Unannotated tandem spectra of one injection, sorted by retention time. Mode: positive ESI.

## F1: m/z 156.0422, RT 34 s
72.9375	66
74.0967	17
90.9479	33
113.9639	100
114.9660	14
115.9642	16
130.0629	5
131.9741	38
138.0488	4
156.0423	69

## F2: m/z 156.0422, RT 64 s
72.9376	58
73.9379	8
74.0968	12
90.9479	22
113.9638	100
114.9664	10
115.9642	18
130.0631	12
131.9743	37
156.0424	94

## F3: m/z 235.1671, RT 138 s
235.0954	11
235.1319	31
235.1672	100
235.2048	10

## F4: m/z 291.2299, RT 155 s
65.0650	3
109.1008	5
132.9870	4
291.2296	100

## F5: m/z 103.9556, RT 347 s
58.0656	3
62.9296	100

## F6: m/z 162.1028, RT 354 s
50.0238	2
66.9302	3
78.9116	3
113.0452	3
121.0763	5
121.9668	4
122.0717	4
138.9931	9
162.1027	100

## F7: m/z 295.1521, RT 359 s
90.9768	100
123.0417	31
158.9639	46
179.0686	31
181.0847	9
195.0991	26
218.8683	8
237.1112	66
254.1397	11
295.1525	60

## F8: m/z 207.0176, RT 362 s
80.9481	4
113.9639	4
115.9643	100
116.9720	5
133.9748	32
148.0873	4
156.9909	4
165.1134	5
165.9914	6
184.0020	14

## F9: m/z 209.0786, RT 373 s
59.9309	3
62.0531	3
84.9600	13
117.9596	100
118.9675	6
135.9703	32
149.0599	7
167.9866	9
185.9965	9
209.0789	10

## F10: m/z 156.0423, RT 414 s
72.9376	76
74.0968	14
90.9481	24
113.9640	100
114.9661	16
115.9644	9
130.0633	10
131.9745	38
132.9776	5
156.0425	80

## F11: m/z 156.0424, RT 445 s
72.9375	96
74.0968	13
74.9378	7
90.9478	27
113.9640	100
114.9662	9
115.9643	14
130.0629	8
131.9743	29
156.0423	94

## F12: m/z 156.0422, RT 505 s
72.9376	74
73.9380	11
74.0968	14
90.9478	20
113.9638	80
114.9671	8
115.9637	8
130.0628	9
131.9745	31
156.0423	100

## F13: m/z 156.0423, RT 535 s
72.9375	67
74.0968	19
90.9478	19
113.9639	88
114.9658	9
115.9095	8
115.9638	11
130.0626	7
131.9744	27
156.0423	100

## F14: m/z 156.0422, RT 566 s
72.9375	62
73.9379	7
74.0968	16
90.9479	18
113.9638	97
114.9667	10
115.9645	15
130.0624	13
131.9745	19
156.0423	100

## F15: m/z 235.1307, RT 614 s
84.9601	3
154.9556	4
159.8381	3
165.1825	4
193.7883	3
235.1312	100

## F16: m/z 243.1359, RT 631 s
57.0705	3
74.0968	3
81.9684	3
107.9671	3
206.0244	3
243.1363	100

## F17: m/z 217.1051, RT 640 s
65.9607	6
77.0925	7
80.9480	11
111.9685	9
217.1048	100

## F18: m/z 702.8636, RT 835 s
90.9768	57
99.0177	7
158.9643	62
204.8260	8
226.9517	100
362.9279	9

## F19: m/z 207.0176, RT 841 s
80.9480	3
107.0601	5
113.9638	3
115.9642	100
116.9724	7
133.9748	24
148.0871	3
156.9907	3
165.9908	6
184.0020	11

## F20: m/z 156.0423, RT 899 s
72.9375	78
73.9382	7
74.0969	12
90.9478	28
113.9639	100
114.9658	9
115.9643	16
130.0630	13
131.9743	40
156.0422	94

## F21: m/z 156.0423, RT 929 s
72.9376	82
74.0968	19
74.9379	8
90.9476	27
96.9693	7
113.9640	95
114.9648	11
115.9645	22
131.9745	37
156.0423	100

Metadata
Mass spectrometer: Q Exactive
Study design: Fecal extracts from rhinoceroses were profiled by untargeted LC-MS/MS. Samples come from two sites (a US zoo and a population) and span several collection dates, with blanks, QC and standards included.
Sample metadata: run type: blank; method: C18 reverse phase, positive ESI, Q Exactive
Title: SD Zoo - Rhino fecal samples 2019
Keywords: Rhino, fecal
